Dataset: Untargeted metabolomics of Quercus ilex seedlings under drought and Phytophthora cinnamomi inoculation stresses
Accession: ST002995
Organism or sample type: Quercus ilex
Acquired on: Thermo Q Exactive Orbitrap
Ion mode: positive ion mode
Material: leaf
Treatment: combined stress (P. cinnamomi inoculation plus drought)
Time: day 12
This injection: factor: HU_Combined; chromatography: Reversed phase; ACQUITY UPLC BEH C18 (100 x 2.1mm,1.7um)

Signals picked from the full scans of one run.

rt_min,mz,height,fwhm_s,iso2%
5.20,219.099,1.1e7,2,-
5.20,417.172,6.5e6,3,-
5.20,447.146,1.8e6,3,-
5.20,445.110,1.7e6,3,-
5.20,237.110,1.7e6,5,-
5.21,411.198,1.1e7,3,3
5.21,191.143,4.1e6,3,-
5.21,433.167,3.8e6,3,-
5.21,423.125,2.6e6,3,-
5.22,575.209,9.3e6,3,6
5.22,570.254,5.2e6,3,7
5.22,455.199,1.9e6,3,-
5.23,202.143,2.7e6,3,-
5.23,623.230,3.0e6,3,-
5.23,211.096,2.9e6,4,-
5.23,541.188,1.9e6,3,-
5.23,441.196,1.7e6,3,-
5.23,458.222,1.5e6,3,-
5.24,487.214,8.3e6,3,-
5.24,483.146,4.9e6,3,-
5.24,639.095,4.8e6,3,7
5.24,496.238,2.5e6,4,-
5.24,185.117,2.4e6,3,-
5.24,223.133,1.4e6,3,-
5.24,465.232,1.3e6,3,-
5.24,477.193,8.8e6,3,5
5.24,169.122,4.9e6,3,-
5.24,371.167,3.8e6,3,-
5.24,445.204,1.5e6,3,-
5.25,501.193,8.5e6,5,-
5.25,153.127,6.3e6,3,-
5.25,251.127,4.0e6,4,-
5.25,197.081,3.3e6,3,-
5.25,445.265,1.6e6,3,-
5.25,612.301,2.5e6,2,-
5.25,567.242,2.4e6,2,-
5.25,505.203,2.3e6,2,-
5.25,395.169,1.7e6,2,-
5.25,566.235,1.6e6,2,-
5.25,319.112,1.5e6,2,-
5.25,233.117,1.3e6,2,-
5.26,317.138,5.6e6,3,-
5.26,375.162,2.7e6,3,15
5.26,369.130,1.4e6,3,-
5.26,347.148,5.5e6,3,-
5.26,179.070,2.7e6,3,-
5.26,399.141,1.6e6,3,-
5.27,209.114,1.9e6,4,-
5.27,182.190,2.5e6,3,-
5.27,409.183,2.4e6,3,-
5.27,431.167,2.4e6,3,-
5.27,581.220,1.5e6,3,66
5.28,223.094,4.0e6,3,-
5.28,275.091,3.8e6,3,-
5.28,571.199,1.8e6,3,-
5.28,465.136,1.6e6,4,-
5.28,489.230,1.5e6,4,-
5.28,487.178,2.9e6,3,-
5.29,353.156,2.8e6,5,-
5.29,415.208,1.0e7,2,4
5.29,179.106,6.1e6,3,-
5.29,214.143,1.8e6,3,-
5.29,95.085,1.3e6,3,-
5.30,611.448,1.5e6,3,-
5.31,406.149,6.3e6,3,-
5.31,383.131,2.0e6,3,-
5.31,623.230,1.8e6,3,-
5.31,481.227,1.6e6,4,-
5.31,451.086,1.3e6,3,-
5.32,473.177,3.9e6,3,-
5.32,331.153,3.4e6,5,-
5.32,451.195,2.3e6,3,-
5.32,249.146,2.1e6,3,-
5.32,504.212,2.0e6,3,-
5.32,223.060,1.6e6,3,-
5.32,211.130,5.2e6,3,16
5.32,465.172,4.0e6,2,-
5.32,171.138,2.0e6,3,-
5.32,279.054,1.5e6,2,-
5.33,177.091,7.8e6,3,-
5.33,212.128,6.2e6,3,-
5.33,209.081,3.8e6,4,-
5.33,247.130,3.1e6,3,-
5.33,195.101,2.5e6,3,-
5.33,505.203,1.7e6,3,22
5.33,515.209,8.7e6,3,-
5.33,348.772,3.4e6,3,-
5.33,457.037,3.4e6,4,-
5.33,142.122,3.0e6,3,-
5.33,359.763,1.9e6,2,-
5.34,303.013,8.3e6,3,-
5.34,181.122,4.3e6,3,-
5.35,249.112,1.2e7,3,-
5.35,121.101,1.0e7,3,-
5.35,364.196,1.0e7,3,-
5.35,153.127,9.8e6,3,-
5.35,355.172,4.1e6,3,-
5.35,211.169,3.1e6,3,-
5.35,605.219,2.1e6,3,-
5.35,267.122,2.0e6,3,-
5.35,493.227,1.8e6,3,-
5.35,267.156,6.7e6,3,-
5.35,401.157,4.1e6,3,-
5.35,139.111,1.9e6,4,-
5.35,470.369,1.6e6,3,-
5.36,498.401,3.2e6,3,-
5.36,183.101,2.0e6,3,-
5.36,387.201,1.5e6,3,-
5.36,203.127,1.5e6,3,-
5.36,527.136,4.0e6,3,-
5.36,145.086,2.0e6,3,-
5.36,335.133,1.8e6,3,-
5.36,522.181,1.6e6,3,-
5.37,185.117,4.6e6,3,-
5.37,291.086,1.5e6,138,-
5.37,172.978,1.4e6,3,-
5.37,123.117,6.7e6,6,-
5.37,423.162,2.5e6,3,-
5.37,473.163,1.4e6,3,-
5.38,225.109,8.9e6,3,-
5.38,498.254,3.9e6,3,-
5.38,260.091,1.6e6,3,-
5.39,662.222,5.9e6,3,11
5.39,227.164,3.4e6,4,-
5.39,465.172,3.1e6,3,-
5.39,431.167,3.5e6,3,-
5.39,501.193,2.9e6,4,-
5.40,383.131,1.6e6,3,-
5.40,412.217,4.7e6,3,-
5.41,270.206,1.0e7,3,-
5.41,463.178,9.8e6,3,-
5.41,417.172,8.7e6,3,-
5.41,293.123,1.7e6,3,-
5.41,109.065,8.3e6,3,-
5.41,151.075,8.2e6,3,-
5.41,515.209,7.9e6,3,-
5.41,109.101,7.8e6,4,-
5.41,244.122,7.5e6,2,-
5.41,309.101,7.1e6,3,-
5.41,177.127,5.8e6,3,-
5.41,179.143,5.0e6,3,-
5.41,171.116,4.9e6,3,-
5.41,133.101,4.8e6,3,-
5.41,338.080,4.3e6,3,-
5.41,559.214,4.2e6,5,-
5.41,589.224,3.8e6,3,-
5.41,93.070,3.4e6,3,-
5.41,121.065,3.0e6,3,-
5.41,356.192,2.8e6,2,-
5.41,165.127,2.4e6,3,-
5.41,145.101,2.1e6,3,-
5.41,345.107,1.8e6,3,-
5.41,327.073,1.7e6,3,-
5.41,433.206,1.7e6,5,-
5.41,584.269,1.6e6,3,-
5.41,122.072,1.6e6,3,-
5.41,341.127,1.6e6,3,-
5.41,115.075,1.4e6,3,-
5.41,475.218,1.3e6,3,-
5.42,449.177,7.9e6,3,-
5.42,133.065,3.7e6,3,-
5.42,163.111,3.4e6,3,-
5.42,263.104,2.3e6,3,-
5.42,91.054,2.1e6,3,-
5.42,159.116,1.9e6,3,-
5.42,267.122,1.8e6,5,-
5.42,108.057,1.6e6,3,-
5.42,485.162,1.5e6,2,-
5.42,584.437,5.1e6,3,7
5.42,292.722,3.5e6,3,-
5.42,451.216,1.7e6,3,-
5.43,193.158,6.7e6,3,-
5.43,309.130,2.5e6,3,-
5.43,529.204,2.4e6,3,-
5.43,211.169,1.7e6,5,-
5.43,507.221,1.5e6,2,-
5.43,211.130,1.4e6,3,-
5.43,175.148,6.5e6,3,-
5.43,251.161,4.6e6,3,-
5.43,163.148,1.9e6,3,-
5.44,379.174,1.5e6,3,-
5.44,249.146,7.9e6,3,-
5.44,331.153,2.7e6,3,-
5.44,467.152,2.3e6,5,-
5.44,563.230,1.8e6,4,-
5.45,545.162,3.2e6,3,-
5.45,207.101,1.5e6,11,-
5.45,249.112,1.2e7,5,-
5.45,353.157,1.2e7,3,-
5.46,193.086,5.7e6,3,-
5.46,447.162,2.9e6,3,-
5.46,554.259,2.2e6,5,-
5.46,348.201,2.1e6,3,-
5.46,187.133,1.9e6,3,-
5.46,363.143,5.5e6,4,-
5.46,547.178,5.3e6,4,-
5.46,209.114,3.7e6,4,-
5.46,475.178,1.6e6,3,-
5.46,279.120,1.3e6,3,-
5.46,161.059,1.3e6,3,-
